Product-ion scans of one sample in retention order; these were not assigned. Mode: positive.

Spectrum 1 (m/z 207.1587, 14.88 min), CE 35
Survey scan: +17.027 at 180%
133.092,0.561
145.112,0.343
146.136,0.020
151.039,1.000
152.144,0.034
165.031,0.020
189.197,0.023

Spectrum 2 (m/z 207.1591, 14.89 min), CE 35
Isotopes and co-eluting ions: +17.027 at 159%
89.056,0.290
133.075,0.547
134.155,0.023
145.050,0.302
151.069,1.000
152.184,0.026
164.975,0.034
189.052,0.026

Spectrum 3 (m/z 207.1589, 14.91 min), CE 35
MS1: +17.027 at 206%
89.074,0.300
101.056,0.024
133.073,0.545
145.162,0.343
151.174,1.000
152.150,0.028
165.034,0.023
189.129,0.023

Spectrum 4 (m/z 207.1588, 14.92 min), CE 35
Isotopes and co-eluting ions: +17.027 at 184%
107.070,0.020
133.062,0.498
145.079,0.278
151.080,1.000
152.186,0.030

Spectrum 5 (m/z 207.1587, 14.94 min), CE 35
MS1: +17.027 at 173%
145.135,0.351
151.051,1.000
152.132,0.022

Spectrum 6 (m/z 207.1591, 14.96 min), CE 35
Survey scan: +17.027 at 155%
101.123,0.021
133.096,0.509
145.071,0.282
151.093,1.000
152.183,0.038
189.149,0.025

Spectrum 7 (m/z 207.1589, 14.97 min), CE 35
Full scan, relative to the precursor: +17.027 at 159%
133.082,0.535
145.186,0.302
151.098,1.000
152.126,0.032

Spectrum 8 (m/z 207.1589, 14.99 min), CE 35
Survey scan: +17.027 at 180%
101.129,0.022
107.079,0.023
133.141,0.581
145.109,0.334
151.084,1.000
189.117,0.025

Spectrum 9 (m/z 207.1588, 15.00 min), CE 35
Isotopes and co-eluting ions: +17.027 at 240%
133.125,0.541
145.119,0.311
151.077,1.000
152.181,0.023
164.972,0.022

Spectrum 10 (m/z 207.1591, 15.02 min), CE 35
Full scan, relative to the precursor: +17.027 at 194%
89.097,0.266
101.138,0.021
133.100,0.521
134.172,0.021
145.098,0.292
151.150,1.000
152.196,0.036
189.042,0.024

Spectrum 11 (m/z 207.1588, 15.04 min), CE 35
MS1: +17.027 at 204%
89.116,0.285
133.105,0.565
151.090,1.000
152.198,0.028
188.943,0.022

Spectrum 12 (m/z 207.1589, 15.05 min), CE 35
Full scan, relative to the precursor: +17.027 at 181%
133.116,0.492
145.106,0.327
151.081,1.000

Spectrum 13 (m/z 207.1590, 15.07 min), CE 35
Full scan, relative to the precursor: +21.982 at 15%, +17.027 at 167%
89.074,0.292
101.098,0.024
133.169,0.510
145.169,0.306
151.104,1.000
152.198,0.029
189.059,0.026

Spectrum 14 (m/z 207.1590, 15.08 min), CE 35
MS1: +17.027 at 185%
133.137,0.526
145.123,0.336
151.059,1.000
152.067,0.034
189.043,0.020

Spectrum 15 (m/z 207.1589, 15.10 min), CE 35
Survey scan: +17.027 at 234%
133.140,0.505
134.100,0.024
145.112,0.323
151.068,1.000
152.138,0.031
189.117,0.032

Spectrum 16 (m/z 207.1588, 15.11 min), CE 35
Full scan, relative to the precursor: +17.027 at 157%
89.071,0.301
133.113,0.568
134.121,0.024
145.096,0.320
151.114,1.000
164.989,0.026
188.929,0.028

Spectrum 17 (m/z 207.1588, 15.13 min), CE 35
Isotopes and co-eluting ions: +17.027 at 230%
89.094,0.312
101.115,0.023
133.176,0.515
145.094,0.296
151.086,1.000
152.189,0.026

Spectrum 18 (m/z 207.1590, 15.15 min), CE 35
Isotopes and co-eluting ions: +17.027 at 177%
89.054,0.279
133.073,0.537
145.095,0.324
151.105,1.000
152.194,0.024

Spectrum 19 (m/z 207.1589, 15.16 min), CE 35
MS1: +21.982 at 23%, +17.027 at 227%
89.052,0.280
133.131,0.531
134.128,0.021
145.110,0.334
151.062,1.000
152.171,0.023

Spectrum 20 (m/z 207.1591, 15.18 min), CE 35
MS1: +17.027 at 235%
107.010,0.025
133.079,0.533
145.178,0.337
151.056,1.000
152.180,0.032
189.074,0.022

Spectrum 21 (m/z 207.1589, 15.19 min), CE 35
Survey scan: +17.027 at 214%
89.088,0.301
101.139,0.021
133.135,0.528
145.190,0.320
151.064,1.000
189.240,0.022

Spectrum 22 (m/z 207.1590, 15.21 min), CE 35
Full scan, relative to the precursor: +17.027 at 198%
89.124,0.272
133.091,0.495
145.101,0.303
151.089,1.000

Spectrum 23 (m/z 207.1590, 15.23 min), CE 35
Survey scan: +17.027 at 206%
89.099,0.297
101.114,0.022
133.084,0.552
145.077,0.330
151.132,1.000
152.162,0.045
165.108,0.020
189.009,0.022

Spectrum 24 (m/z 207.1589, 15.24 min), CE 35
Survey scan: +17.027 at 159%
101.130,0.021
133.092,0.561
145.100,0.295
151.087,1.000
165.085,0.020
189.102,0.021

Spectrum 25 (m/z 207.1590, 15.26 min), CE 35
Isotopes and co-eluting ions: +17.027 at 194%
133.177,0.507
145.132,0.303
151.069,1.000
152.174,0.033
189.138,0.026

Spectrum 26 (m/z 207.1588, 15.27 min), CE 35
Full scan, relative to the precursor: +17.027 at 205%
101.043,0.020
133.109,0.590
145.106,0.367
151.116,1.000
152.163,0.061
164.969,0.021
189.090,0.030

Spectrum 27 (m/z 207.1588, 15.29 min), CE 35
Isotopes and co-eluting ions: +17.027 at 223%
89.104,0.329
101.012,0.020
133.172,0.547
145.100,0.327
151.104,1.000

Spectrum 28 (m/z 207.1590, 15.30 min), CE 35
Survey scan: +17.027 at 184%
133.116,0.529
145.111,0.333
151.075,1.000
152.195,0.031

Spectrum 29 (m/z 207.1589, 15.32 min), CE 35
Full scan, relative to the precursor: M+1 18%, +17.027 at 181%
89.065,0.271
145.118,0.336
151.045,1.000
152.164,0.029
164.957,0.024
189.077,0.021

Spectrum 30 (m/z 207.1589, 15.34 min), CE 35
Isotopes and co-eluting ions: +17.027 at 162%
133.115,0.512
145.099,0.325
151.067,1.000
152.169,0.033

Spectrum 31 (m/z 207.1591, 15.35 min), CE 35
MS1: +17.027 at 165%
133.178,0.500
145.093,0.315
151.102,1.000
152.174,0.036
189.228,0.028

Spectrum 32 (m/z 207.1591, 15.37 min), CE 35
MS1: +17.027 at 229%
89.113,0.265
133.096,0.485
145.187,0.304
151.068,1.000
152.150,0.031

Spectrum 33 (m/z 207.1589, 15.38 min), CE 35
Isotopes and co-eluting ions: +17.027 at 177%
145.087,0.326
151.085,1.000

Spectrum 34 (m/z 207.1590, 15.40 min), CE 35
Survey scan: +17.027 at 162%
133.110,0.517
145.116,0.321
151.057,1.000
152.057,0.024
189.107,0.029

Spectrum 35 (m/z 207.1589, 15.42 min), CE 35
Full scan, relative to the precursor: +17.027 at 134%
89.074,0.266
133.169,0.508
145.106,0.319
151.077,1.000
152.087,0.025
189.219,0.022

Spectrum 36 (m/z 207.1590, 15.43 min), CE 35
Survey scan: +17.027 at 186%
133.124,0.533
145.122,0.321
151.138,1.000
189.166,0.023

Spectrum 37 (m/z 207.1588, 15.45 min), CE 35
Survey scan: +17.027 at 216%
89.100,0.279
133.105,0.575
145.117,0.319
151.068,1.000
189.156,0.029

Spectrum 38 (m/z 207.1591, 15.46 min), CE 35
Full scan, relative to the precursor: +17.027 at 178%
89.076,0.284
101.139,0.020
133.147,0.481
145.058,0.295
151.083,1.000
152.166,0.028
189.121,0.021

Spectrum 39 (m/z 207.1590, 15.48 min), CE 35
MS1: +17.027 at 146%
101.133,0.028
133.167,0.542
134.163,0.024
151.037,1.000
152.192,0.030
165.059,0.023
189.089,0.021

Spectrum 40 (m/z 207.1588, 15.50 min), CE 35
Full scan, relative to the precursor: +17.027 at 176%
89.069,0.261
101.141,0.024
151.047,1.000
152.133,0.026
189.157,0.024

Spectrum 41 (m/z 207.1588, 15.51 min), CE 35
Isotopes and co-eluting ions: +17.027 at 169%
133.166,0.541
145.116,0.307
151.149,1.000
152.108,0.038

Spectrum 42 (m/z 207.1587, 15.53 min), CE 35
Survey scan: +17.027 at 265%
133.178,0.551
145.102,0.321
151.101,1.000
165.018,0.024
189.139,0.026

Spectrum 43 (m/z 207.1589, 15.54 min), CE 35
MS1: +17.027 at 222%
89.105,0.275
133.090,0.481
145.122,0.270
151.078,1.000
152.124,0.031
165.077,0.021

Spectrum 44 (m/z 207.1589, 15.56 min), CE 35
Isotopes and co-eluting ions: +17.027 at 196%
89.117,0.267
133.098,0.520
145.101,0.287
151.056,1.000
152.159,0.027
189.134,0.021

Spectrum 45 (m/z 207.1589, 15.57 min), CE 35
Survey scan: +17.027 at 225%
89.066,0.304
133.131,0.524
145.155,0.309
151.063,1.000
189.149,0.026

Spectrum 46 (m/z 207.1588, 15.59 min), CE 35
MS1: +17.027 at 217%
89.071,0.315
133.117,0.546
145.178,0.333
151.039,1.000
152.086,0.028

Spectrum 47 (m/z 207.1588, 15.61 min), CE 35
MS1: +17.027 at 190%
101.113,0.027
107.138,0.022
145.141,0.342
151.060,1.000
152.172,0.037

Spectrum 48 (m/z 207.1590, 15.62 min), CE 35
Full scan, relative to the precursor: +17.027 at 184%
133.126,0.536
145.071,0.337
151.188,1.000
152.069,0.032
188.934,0.025

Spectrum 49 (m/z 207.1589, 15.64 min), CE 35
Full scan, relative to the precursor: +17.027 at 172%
89.070,0.313
133.092,0.552
134.170,0.023
145.098,0.350
151.075,1.000
152.186,0.035
164.870,0.021
189.051,0.028

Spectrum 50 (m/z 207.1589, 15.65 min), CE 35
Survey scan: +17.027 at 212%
89.084,0.280
101.117,0.028
134.150,0.033
145.127,0.295
146.153,0.021
151.097,1.000
152.134,0.038
189.084,0.034

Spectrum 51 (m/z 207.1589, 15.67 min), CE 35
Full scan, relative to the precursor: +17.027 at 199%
89.047,0.262
101.027,0.021
133.075,0.502
145.070,0.304
151.108,1.000
152.121,0.022

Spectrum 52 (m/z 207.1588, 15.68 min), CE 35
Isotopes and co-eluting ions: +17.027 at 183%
89.089,0.271
101.088,0.023
133.097,0.515
145.103,0.296
151.169,1.000
152.093,0.035
165.110,0.023
189.154,0.031

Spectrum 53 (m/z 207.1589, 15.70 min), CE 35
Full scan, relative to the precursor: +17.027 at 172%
101.106,0.022
133.135,0.552
146.193,0.021
151.054,1.000
152.086,0.030
164.962,0.021
189.127,0.021

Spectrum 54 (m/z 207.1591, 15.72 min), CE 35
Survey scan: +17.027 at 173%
89.075,0.303
133.088,0.564
145.060,0.342
151.094,1.000
152.201,0.031
189.147,0.029

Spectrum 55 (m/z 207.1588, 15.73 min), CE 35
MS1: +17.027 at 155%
89.093,0.306
101.139,0.021
133.110,0.551
145.152,0.338
151.076,1.000
165.082,0.021
189.048,0.027

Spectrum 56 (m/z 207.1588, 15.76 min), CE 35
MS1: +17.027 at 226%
119.098,0.020
133.092,0.526
134.171,0.022
145.098,0.330
151.139,1.000
152.107,0.031
189.040,0.026

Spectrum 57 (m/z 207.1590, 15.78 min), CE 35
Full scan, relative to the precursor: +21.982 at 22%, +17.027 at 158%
89.097,0.285
133.101,0.501
145.090,0.306
151.092,1.000
152.170,0.040
189.035,0.032

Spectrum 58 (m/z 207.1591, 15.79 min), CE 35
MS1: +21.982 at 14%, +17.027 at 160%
101.094,0.023
133.106,0.531
145.077,0.290
151.074,1.000
152.056,0.034
189.002,0.029

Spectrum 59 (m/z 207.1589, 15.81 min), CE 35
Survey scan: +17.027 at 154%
133.095,0.553
145.093,0.306
151.144,1.000
152.122,0.038

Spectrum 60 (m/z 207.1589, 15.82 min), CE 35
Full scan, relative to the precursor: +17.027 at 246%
89.087,0.292
133.067,0.544
134.133,0.022
145.074,0.355
151.102,1.000
152.164,0.027
164.963,0.023
189.074,0.030

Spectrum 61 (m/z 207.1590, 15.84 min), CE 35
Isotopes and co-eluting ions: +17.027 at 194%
133.080,0.530
145.156,0.316
151.096,1.000

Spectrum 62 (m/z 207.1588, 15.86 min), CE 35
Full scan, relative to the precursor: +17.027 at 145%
89.087,0.277
133.076,0.517
145.091,0.300
151.084,1.000
152.189,0.028

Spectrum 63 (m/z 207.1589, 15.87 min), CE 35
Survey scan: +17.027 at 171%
133.079,0.546
134.064,0.023
145.150,0.317
151.050,1.000
152.083,0.046

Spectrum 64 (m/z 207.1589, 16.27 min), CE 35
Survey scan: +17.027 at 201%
101.103,0.021
133.085,0.529
145.122,0.309
151.075,1.000
152.165,0.036

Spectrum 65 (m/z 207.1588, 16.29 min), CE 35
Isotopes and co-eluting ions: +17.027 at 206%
101.078,0.023
133.066,0.539
145.100,0.318
151.172,1.000
152.192,0.029
189.025,0.028

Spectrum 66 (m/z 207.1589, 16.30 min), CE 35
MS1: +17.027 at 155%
133.132,0.563
145.192,0.314
151.083,1.000
152.125,0.022
165.066,0.022
189.053,0.021

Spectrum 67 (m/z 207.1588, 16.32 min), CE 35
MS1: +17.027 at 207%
89.055,0.298
101.113,0.027
133.153,0.571
145.136,0.346
146.180,0.022
151.133,1.000
152.114,0.036
189.116,0.024

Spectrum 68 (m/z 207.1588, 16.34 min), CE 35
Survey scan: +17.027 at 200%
89.095,0.291
101.085,0.022
133.106,0.550
145.102,0.315
151.076,1.000
152.181,0.032

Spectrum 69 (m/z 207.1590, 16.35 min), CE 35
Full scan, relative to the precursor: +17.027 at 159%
89.085,0.279
101.063,0.023
133.137,0.552
145.111,0.324
151.040,1.000

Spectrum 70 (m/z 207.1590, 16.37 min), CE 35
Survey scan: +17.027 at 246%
89.055,0.291
133.087,0.511
145.069,0.327
151.194,1.000
152.122,0.037
189.174,0.026

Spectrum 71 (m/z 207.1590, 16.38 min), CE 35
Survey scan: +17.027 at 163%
89.101,0.292
133.072,0.538
134.053,0.021
145.061,0.345
151.109,1.000
152.102,0.028
189.123,0.020

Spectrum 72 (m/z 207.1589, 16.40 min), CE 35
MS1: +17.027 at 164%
89.054,0.300
133.075,0.543
134.095,0.023
145.083,0.316
151.099,1.000

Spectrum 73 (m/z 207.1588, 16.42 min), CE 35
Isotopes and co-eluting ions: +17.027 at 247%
101.129,0.024
145.111,0.317
151.070,1.000
152.150,0.021

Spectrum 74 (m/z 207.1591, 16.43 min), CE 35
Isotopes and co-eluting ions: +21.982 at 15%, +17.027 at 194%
133.092,0.541
145.091,0.333
151.081,1.000
152.169,0.024

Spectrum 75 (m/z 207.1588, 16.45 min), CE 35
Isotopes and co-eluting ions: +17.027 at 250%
89.076,0.309
101.088,0.022
133.103,0.528
145.090,0.335
151.101,1.000
152.201,0.033
165.030,0.023

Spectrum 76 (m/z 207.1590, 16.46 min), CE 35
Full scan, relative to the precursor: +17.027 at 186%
101.063,0.022
133.140,0.491
145.065,0.295
151.164,1.000
152.106,0.032

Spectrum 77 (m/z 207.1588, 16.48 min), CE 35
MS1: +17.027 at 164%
133.158,0.534
145.156,0.299
151.055,1.000
152.168,0.032
189.116,0.026

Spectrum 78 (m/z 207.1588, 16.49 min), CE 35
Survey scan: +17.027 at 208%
133.148,0.484
134.122,0.022
145.091,0.334
151.109,1.000

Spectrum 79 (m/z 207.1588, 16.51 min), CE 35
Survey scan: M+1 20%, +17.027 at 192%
89.112,0.282
133.125,0.549
134.115,0.025
145.118,0.325
151.077,1.000
152.179,0.030
189.177,0.027

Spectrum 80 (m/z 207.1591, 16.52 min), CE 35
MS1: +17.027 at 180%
133.105,0.586
145.188,0.314
146.108,0.023
151.053,1.000
152.199,0.040
189.015,0.025

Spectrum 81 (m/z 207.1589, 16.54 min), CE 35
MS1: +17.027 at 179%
89.084,0.283
133.082,0.515
145.073,0.356
151.119,1.000
152.176,0.034
189.173,0.022

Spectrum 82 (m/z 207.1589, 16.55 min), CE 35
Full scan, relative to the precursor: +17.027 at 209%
89.080,0.293
133.164,0.527
134.103,0.032
145.174,0.322
151.064,1.000
152.178,0.038
189.144,0.025

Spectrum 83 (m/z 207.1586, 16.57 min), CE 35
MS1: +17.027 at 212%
89.127,0.263
133.062,0.490
145.060,0.262
151.098,1.000

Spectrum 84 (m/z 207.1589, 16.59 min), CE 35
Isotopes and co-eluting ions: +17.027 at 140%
89.056,0.291
133.166,0.529
134.126,0.021
145.087,0.329
151.093,1.000
152.173,0.038
165.025,0.021
189.120,0.029

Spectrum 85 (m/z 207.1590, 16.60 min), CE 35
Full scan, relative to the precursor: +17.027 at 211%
89.076,0.270
101.132,0.020
133.063,0.467
134.124,0.026
145.076,0.296
151.071,1.000
152.131,0.036
165.105,0.020
188.841,0.025

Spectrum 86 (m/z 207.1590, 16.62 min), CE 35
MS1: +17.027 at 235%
101.122,0.021
133.128,0.612
145.102,0.321
151.059,1.000
152.184,0.029
188.997,0.036

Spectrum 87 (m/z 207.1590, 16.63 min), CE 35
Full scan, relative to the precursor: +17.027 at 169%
89.107,0.302
100.979,0.021
133.096,0.536
145.097,0.331
151.084,1.000
152.163,0.026

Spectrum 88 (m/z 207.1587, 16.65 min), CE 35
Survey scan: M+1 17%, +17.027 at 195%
89.104,0.274
133.077,0.492
134.180,0.020
145.114,0.318
151.076,1.000
152.140,0.034
188.920,0.025

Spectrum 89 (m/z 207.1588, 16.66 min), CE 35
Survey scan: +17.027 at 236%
89.095,0.291
133.178,0.495
145.115,0.287
151.078,1.000
152.183,0.033

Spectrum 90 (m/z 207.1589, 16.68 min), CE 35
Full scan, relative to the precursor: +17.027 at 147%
89.118,0.273
133.068,0.517
145.060,0.304
151.096,1.000

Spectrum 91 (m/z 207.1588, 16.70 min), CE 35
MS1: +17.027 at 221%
107.114,0.021
133.063,0.520
145.096,0.320
151.174,1.000
152.101,0.041

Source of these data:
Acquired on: LTQ-FT (Thermo Fisher Scientific)
Run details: blank or medium control
Data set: Lotus japonicus flower metabolite analysis
